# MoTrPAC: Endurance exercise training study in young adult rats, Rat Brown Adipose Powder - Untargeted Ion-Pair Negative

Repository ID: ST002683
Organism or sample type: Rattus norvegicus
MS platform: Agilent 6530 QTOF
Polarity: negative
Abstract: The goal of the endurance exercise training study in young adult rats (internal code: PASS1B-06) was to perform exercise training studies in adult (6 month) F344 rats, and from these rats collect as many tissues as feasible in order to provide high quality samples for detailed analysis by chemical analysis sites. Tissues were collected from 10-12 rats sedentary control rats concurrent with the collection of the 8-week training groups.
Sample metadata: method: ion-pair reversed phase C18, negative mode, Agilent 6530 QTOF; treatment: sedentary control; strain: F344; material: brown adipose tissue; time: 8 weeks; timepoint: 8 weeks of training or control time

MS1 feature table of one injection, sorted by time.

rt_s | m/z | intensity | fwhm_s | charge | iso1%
607 | 457.603 | 3.4e3 | 7 | 2 | 52
607 | 960.176 | 3.1e3 | 6 | 1 | 49
608 | 803.839 | 3.2e3 | 15 | 1 | 28
608 | 443.125 | 2.4e3 | 5 | - | -
611 | 871.228 | 2.3e3 | 14 | 1 | 47
612 | 644.145 | 2.7e3 | 6 | 1 | 38
613 | 399.100 | 1.1e4 | 6 | 1 | 22
613 | 455.097 | 8.6e3 | 6 | 1 | 23
613 | 124.984 | 7.3e3 | 24 | - | -
613 | 338.990 | 4.9e3 | 7 | - | -
613 | 326.193 | 4.5e3 | 35 | - | -
613 | 964.229 | 4.2e3 | 7 | 1 | 45
613 | 484.077 | 2.3e3 | 7 | - | -
614 | 467.182 | 5.0e3 | 6 | 1 | 21
614 | 664.118 | 2.4e3 | 10 | - | -
616 | 141.017 | 4.7e3 | 28 | - | -
616 | 448.005 | 3.5e3 | 7 | 1 | 23
618 | 143.992 | 3.0e3 | 27 | - | -
620 | 219.978 | 3.1e3 | 26 | - | -
620 | 422.089 | 2.6e3 | 6 | 1 | 33
622 | 225.927 | 4.9e3 | 32 | - | -
622 | 443.251 | 3.3e3 | 8 | 1 | 24
624 | 345.135 | 1.1e4 | 6 | 1 | 26
624 | 289.068 | 2.6e3 | 5 | - | -
624 | 121.030 | 2.6e3 | 5 | - | -
626 | 303.084 | 8.1e3 | 6 | - | -
626 | 521.983 | 6.4e3 | 43 | - | -
626 | 325.066 | 3.6e3 | 5 | - | -
626 | 285.073 | 3.5e3 | 6 | - | -
631 | 571.853 | 5.2e3 | 10 | - | -
631 | 493.106 | 3.3e3 | 6 | - | -
631 | 974.839 | 2.5e3 | 10 | - | -
632 | 656.832 | 4.0e3 | 9 | - | -
632 | 161.914 | 3.5e3 | 35 | - | -
632 | 741.809 | 2.5e3 | 21 | - | -
633 | 462.066 | 3.9e3 | 5 | 1 | 21
633 | 130.944 | 3.8e3 | 7 | - | -
633 | 231.943 | 3.6e3 | 11 | - | -
633 | 1088.027 | 2.3e3 | 13 | 1 | 38
634 | 600.066 | 8.2e3 | 6 | 1 | 25
634 | 798.235 | 7.8e3 | 5 | 1 | 43
634 | 401.899 | 5.4e3 | 10 | - | -
634 | 874.110 | 5.0e3 | 6 | 1 | 42
634 | 685.044 | 5.0e3 | 5 | 1 | 30
634 | 509.139 | 4.8e3 | 6 | 1 | 26
634 | 512.114 | 4.6e3 | 7 | 1 | 27
634 | 896.092 | 4.5e3 | 6 | 1 | 43
634 | 883.212 | 3.9e3 | 5 | 1 | 42
634 | 589.920 | 3.7e3 | 13 | - | -
634 | 1081.379 | 3.1e3 | 4 | 1 | 76
634 | 795.259 | 3.1e3 | 4 | 1 | 57
634 | 594.049 | 3.0e3 | 6 | - | -
634 | 770.021 | 3.0e3 | 5 | - | -
634 | 443.065 | 2.9e3 | 6 | - | -
634 | 1003.053 | 2.6e3 | 6 | 1 | 48
634 | 509.072 | 2.6e3 | 6 | - | -
634 | 530.037 | 2.4e3 | 5 | - | -
634 | 968.187 | 2.3e3 | 4 | - | -
634 | 877.192 | 2.3e3 | 5 | - | -
635 | 486.876 | 6.3e3 | 9 | - | -
635 | 316.921 | 5.4e3 | 11 | - | -
635 | 504.943 | 5.1e3 | 15 | - | -
635 | 433.121 | 2.5e3 | 5 | - | -
635 | 918.074 | 2.3e3 | 6 | - | -
636 | 634.929 | 9.7e3 | 11 | 1 | 14
636 | 719.907 | 7.4e3 | 11 | 1 | 25
636 | 804.884 | 5.2e3 | 10 | 1 | 22
636 | 889.861 | 3.8e3 | 10 | 1 | 17
636 | 697.923 | 3.6e3 | 11 | - | -
636 | 549.952 | 3.6e3 | 12 | - | -
636 | 1034.966 | 2.9e3 | 12 | 1 | 30
636 | 395.882 | 2.6e3 | 27 | - | -
636 | 565.836 | 2.5e3 | 13 | - | -
637 | 443.126 | 1.2e4 | 5 | 1 | 17
637 | 347.150 | 9.2e3 | 5 | 1 | 19
637 | 1056.946 | 3.8e3 | 12 | - | -
637 | 628.924 | 3.1e3 | 10 | - | -
639 | 1151.967 | 9.5e3 | 6 | 1 | 31
639 | 782.134 | 6.7e3 | 6 | 1 | 31
639 | 877.924 | 6.6e3 | 6 | 1 | 21
639 | 1173.949 | 5.4e3 | 5 | 1 | 33
639 | 701.951 | 4.3e3 | 6 | 1 | 25
639 | 679.969 | 4.3e3 | 5 | - | -
639 | 1195.932 | 4.1e3 | 6 | - | -
639 | 962.901 | 4.0e3 | 5 | - | -
639 | 1106.959 | 2.4e3 | 5 | - | -
640 | 1159.060 | 1.2e4 | 4 | 1 | 43
640 | 1086.022 | 9.7e3 | 6 | 1 | 39
640 | 786.928 | 2.9e3 | 5 | - | -
640 | 698.984 | 2.5e3 | 5 | - | -
640 | 1123.987 | 2.3e3 | 5 | 1 | 35
641 | 686.141 | 1.1e4 | 7 | 1 | 31
641 | 832.099 | 3.5e3 | 9 | 1 | 31
643 | 1061.065 | 3.6e3 | 8 | - | -
644 | 976.087 | 8.3e3 | 8 | - | -
644 | 885.093 | 4.9e3 | 8 | 1 | 43
644 | 828.113 | 4.6e3 | 7 | - | -
644 | 882.118 | 2.5e3 | 6 | 1 | 56
645 | 1035.173 | 5.7e3 | 8 | 1 | 41
645 | 970.070 | 2.4e3 | 8 | - | -
